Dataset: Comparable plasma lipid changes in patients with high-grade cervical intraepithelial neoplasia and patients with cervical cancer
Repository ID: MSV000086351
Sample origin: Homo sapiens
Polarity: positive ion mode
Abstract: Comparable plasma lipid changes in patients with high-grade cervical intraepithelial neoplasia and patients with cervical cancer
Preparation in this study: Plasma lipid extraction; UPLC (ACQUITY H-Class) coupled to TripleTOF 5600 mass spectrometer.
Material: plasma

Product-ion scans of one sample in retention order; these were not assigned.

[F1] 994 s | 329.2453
**++++, over 70%** 174.988, 252.996, 253.003
**+++, 30 to 70%** 98.979, 98.984, 176.991, 250.993

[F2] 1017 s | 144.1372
**++++, over 70%** 144.136, 144.139
**++, 10 to 30%** 60.048, 102.090, 102.096
**+, up to 10%** 59.063, 84.078, 102.086, 102.112, 102.125

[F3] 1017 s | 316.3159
**++++, over 70%** 316.314
**++, 10 to 30%** 59.062, 272.009, 299.196, 299.247, 299.272, 299.281, 299.296, 299.306
**+, up to 10%** 299.335

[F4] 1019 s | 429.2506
**++++, over 70%** 59.064, 59.069

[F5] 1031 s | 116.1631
**++++, over 70%** 74.099
**+, up to 10%** 72.082

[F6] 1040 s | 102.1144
**++++, over 70%** 60.049, 60.085
**+++, 30 to 70%** 74.098, 74.101
**++, 10 to 30%** 58.066, 58.071

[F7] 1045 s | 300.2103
**++++, over 70%** 283.178
**+++, 30 to 70%** 283.162, 283.166, 283.171
**++, 10 to 30%** 133.088
**+, up to 10%** 59.060, 89.065, 177.108, 182.015, 242.032, 283.150, 283.254

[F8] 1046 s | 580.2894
**++++, over 70%** 301.136, 302.140, 302.147, 580.288, 580.298
**+++, 30 to 70%** 301.132, 301.146, 301.151

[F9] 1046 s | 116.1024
**++++, over 70%** 74.099
**+, up to 10%** 72.084

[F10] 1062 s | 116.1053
**++++, over 70%** 74.098
**+, up to 10%** 72.082

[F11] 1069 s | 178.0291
**++++, over 70%** 178.029
**+++, 30 to 70%** 120.979, 120.983, 137.003, 162.009, 163.001
**++, 10 to 30%** 58.068, 59.049, 159.974, 161.080

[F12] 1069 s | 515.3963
**++++, over 70%** 457.305
**+++, 30 to 70%** 457.293, 457.320, 515.393, 515.400
**++, 10 to 30%** 143.018, 329.208, 329.213, 329.218

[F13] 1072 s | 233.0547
**++++, over 70%** 173.033, 233.054
**+++, 30 to 70%** 173.029
**++, 10 to 30%** 132.004, 156.001, 175.003
**+, up to 10%** 157.981

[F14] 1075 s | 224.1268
**++++, over 70%** 224.125, 224.130
**+, up to 10%** 79.054, 141.102, 165.050, 165.054, 207.163, 208.028

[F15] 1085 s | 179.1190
**++++, over 70%** 179.122
**++, 10 to 30%** 120.053
**+, up to 10%** 59.057, 59.062, 59.073, 62.981, 72.044, 72.058, 84.089, 89.055, 91.012, 91.062, 92.057, 95.088

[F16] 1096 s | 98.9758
**++++, over 70%** 98.975
**+++, 30 to 70%** 98.972
**++, 10 to 30%** 54.992, 58.070
**+, up to 10%** 58.065, 72.051, 80.986

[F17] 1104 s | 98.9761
**++++, over 70%** 98.974, 98.978
**++, 10 to 30%** 54.985, 54.990
**+, up to 10%** 55.001, 58.065, 72.045, 80.975, 96.996

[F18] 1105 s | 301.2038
**++++, over 70%** 284.173, 301.208
**+++, 30 to 70%** 83.089, 240.993
**++, 10 to 30%** 59.066

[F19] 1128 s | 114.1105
**++++, over 70%** 55.062, 55.070, 67.059, 68.053, 69.016, 69.072, 71.052, 72.050, 72.084, 79.051, 86.102, 96.079, 97.079
